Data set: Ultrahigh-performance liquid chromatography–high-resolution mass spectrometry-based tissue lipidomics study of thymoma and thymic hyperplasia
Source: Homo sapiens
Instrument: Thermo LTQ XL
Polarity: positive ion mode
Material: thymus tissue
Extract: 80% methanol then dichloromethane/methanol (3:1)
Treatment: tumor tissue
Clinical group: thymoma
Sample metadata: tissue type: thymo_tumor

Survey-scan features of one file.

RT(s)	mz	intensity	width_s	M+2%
558	760.533	1.4e4	5	-
559	540.534	4.0e4	16	-
559	786.792	1.8e4	19	-
559	803.576	1.8e4	18	-
559	627.504	1.7e4	8	-
559	786.407	1.3e4	19	-
560	688.196	2.0e4	12	-
560	908.621	1.8e4	12	-
560	618.238	1.2e4	18	-
561	184.169	1.3e4	27	-
561	740.559	1.2e4	15	-
561	771.576	4.1e4	14	-
561	714.543	2.2e4	19	-
561	541.538	1.5e4	20	-
561	628.514	1.4e4	16	-
562	812.592	8.8e4	12	-
562	812.660	5.6e4	5	20
562	198.303	5.0e4	5	-
562	786.509	3.9e4	11	-
562	755.569	3.6e4	11	-
562	812.518	2.5e4	12	-
562	812.723	2.1e4	11	-
562	812.702	2.0e4	14	-
562	812.505	1.7e4	15	-
562	198.222	1.0e4	4	-
563	812.712	2.3e4	10	-
563	813.690	1.2e4	6	-
564	786.557	1.0e5	8	-
564	816.573	6.4e4	31	-
564	790.594	3.5e4	14	-
564	605.505	2.0e4	19	-
564	794.643	1.6e4	4	-
565	790.524	3.3e4	12	-
565	734.603	1.8e4	15	-
565	203.407	1.1e4	15	-
565	747.631	1.0e4	9	-
566	785.652	3.2e4	12	-
566	744.618	2.3e4	13	-
566	429.339	2.0e4	14	-
566	786.428	1.1e4	12	-
567	812.689	2.2e4	15	-
567	605.529	1.9e4	12	-
567	812.745	1.1e4	6	-
568	198.298	4.5e4	12	-
568	795.628	3.0e4	9	-
568	790.509	2.0e4	13	-
568	813.568	1.9e4	15	-
568	744.511	1.7e4	9	-
568	791.606	1.5e4	20	-
568	860.521	1.1e4	20	-
568	745.619	5.8e4	19	-
568	603.502	2.2e4	8	-
568	203.157	2.0e4	18	-
568	813.680	1.7e4	10	-
568	605.494	1.2e4	23	-
569	813.594	4.2e4	5	-
569	877.547	1.9e4	16	-
569	810.577	1.7e4	7	-
569	604.498	1.5e4	4	-
569	604.520	1.1e4	11	-
570	791.597	1.6e4	12	-
570	914.610	1.5e4	12	-
570	828.504	1.4e4	20	-
570	197.642	1.0e4	21	-
571	792.582	3.2e4	12	-
571	627.522	1.5e4	7	-
571	880.590	1.2e4	21	-
571	103.131	1.1e4	5	-
571	315.434	1.0e4	10	-
572	824.634	1.7e4	9	-
572	606.513	1.5e4	19	-
572	760.634	1.3e4	5	-
573	812.659	4.1e4	8	-
573	812.581	3.9e4	13	-
573	817.576	3.2e4	24	-
573	605.520	3.0e4	7	-
573	735.629	2.0e4	12	-
574	797.649	4.1e4	18	18
574	780.580	2.8e4	27	-
574	603.511	2.7e4	13	-
574	744.608	2.2e4	36	-
574	742.575	1.6e4	31	-
574	627.500	1.5e4	14	-
574	790.636	1.4e4	19	-
574	790.493	1.2e4	13	-
575	777.583	1.7e4	6	-
575	214.090	1.1e4	29	-
576	760.623	4.3e4	13	-
576	198.303	3.7e4	4	-
576	790.588	3.1e4	24	-
576	768.524	2.7e4	19	-
576	787.644	2.6e4	14	-
576	720.617	2.6e4	13	-
576	770.579	2.4e4	11	-
576	605.531	2.1e4	12	-
576	761.559	2.0e4	10	-
576	810.646	1.9e4	8	-
576	791.529	1.9e4	18	-
576	753.580	1.7e4	6	-
576	384.337	1.5e4	16	-
576	774.572	1.3e4	13	-
576	774.544	1.1e4	4	-
577	824.614	6.9e4	16	19
577	760.616	5.4e4	29	-
577	786.555	3.3e4	8	-
577	786.690	1.6e4	21	-
577	774.626	1.5e4	15	-
577	786.504	1.3e4	11	-
577	787.677	1.2e4	10	-
577	760.672	1.2e4	8	-
577	810.557	1.1e4	17	-
577	768.507	1.1e4	11	-
578	810.626	2.9e4	5	-
578	200.167	2.8e4	18	-
578	746.676	1.8e4	13	-
578	846.634	1.7e4	24	-
578	773.590	1.2e4	28	-
579	796.638	2.2e4	11	-
579	603.499	1.4e4	10	-
579	250.956	1.2e4	35	-
579	604.500	1.2e4	10	-
580	198.300	4.3e4	21	-
581	787.579	2.8e4	7	-
581	794.624	2.5e4	12	-
581	810.578	1.7e4	5	-
582	760.559	4.2e4	12	-
582	812.556	2.9e4	9	-
582	200.169	2.5e4	5	-
582	793.552	1.6e4	32	-
582	384.335	1.5e4	21	-
582	186.654	1.4e4	18	-
583	829.677	9.8e4	16	14
583	747.577	2.5e4	12	-
583	103.123	1.1e4	5	-
584	746.642	6.2e4	16	-
584	760.549	3.0e4	4	-
584	746.547	2.2e4	13	-
584	813.650	1.3e4	13	-
584	760.655	1.0e4	24	-
585	655.470	4.9e4	14	-
585	198.302	3.5e4	27	-
585	746.668	2.4e4	9	-
585	746.538	2.4e4	11	-
585	746.655	2.0e4	12	-
585	720.546	2.0e4	10	-
585	760.652	1.8e4	15	-
585	768.605	1.4e4	21	-
585	746.701	1.2e4	8	-
585	865.649	2.5e4	14	-
585	640.498	1.8e4	12	-
585	627.507	1.7e4	8	-
585	746.689	1.4e4	13	-
585	810.658	1.0e4	10	-
585	746.527	1.0e4	34	-
586	746.581	6.3e4	8	-
586	662.573	2.8e4	13	-
586	429.351	1.5e4	18	-
586	720.562	1.4e4	4	-
586	820.586	1.2e4	9	-
587	796.666	1.2e4	20	-
587	130.159	1.1e4	13	-
588	639.495	4.0e4	15	-
588	796.652	2.2e4	7	-
588	338.332	1.4e4	26	-
588	771.634	1.4e4	22	-
588	797.589	1.3e4	4	-
588	966.036	1.2e4	18	-
588	407.332	1.2e4	28	-
588	763.530	1.0e4	13	-
589	804.588	3.0e4	10	-
589	797.600	1.5e4	24	-
590	682.488	2.4e4	11	-
590	842.589	1.6e4	11	-
590	819.607	1.1e4	23	-
590	906.607	1.0e4	25	-
590	772.602	1.0e4	12	-
591	813.541	1.3e4	9	-
591	584.523	1.3e4	25	-
591	689.590	1.2e4	18	-
591	428.337	1.0e4	22	-
592	771.608	6.6e4	20	-
592	760.539	1.3e4	15	-
593	708.512	1.6e4	31	-
593	753.580	1.5e4	4	-
594	681.484	4.6e4	22	-
594	818.602	1.7e4	16	-
594	230.175	1.1e4	10	-
594	812.652	2.9e4	23	-
594	665.510	2.7e4	14	-
594	812.579	2.5e4	13	-
594	796.655	2.4e4	9	-
594	746.651	1.2e4	5	-
594	754.594	1.1e4	4	-
595	746.566	8.6e4	26	-
595	774.623	4.4e4	24	-
595	422.303	2.4e4	24	-
595	882.605	1.4e4	26	-
595	787.578	1.4e4	14	-
595	786.653	1.3e4	15	-
595	810.577	1.1e4	7	-
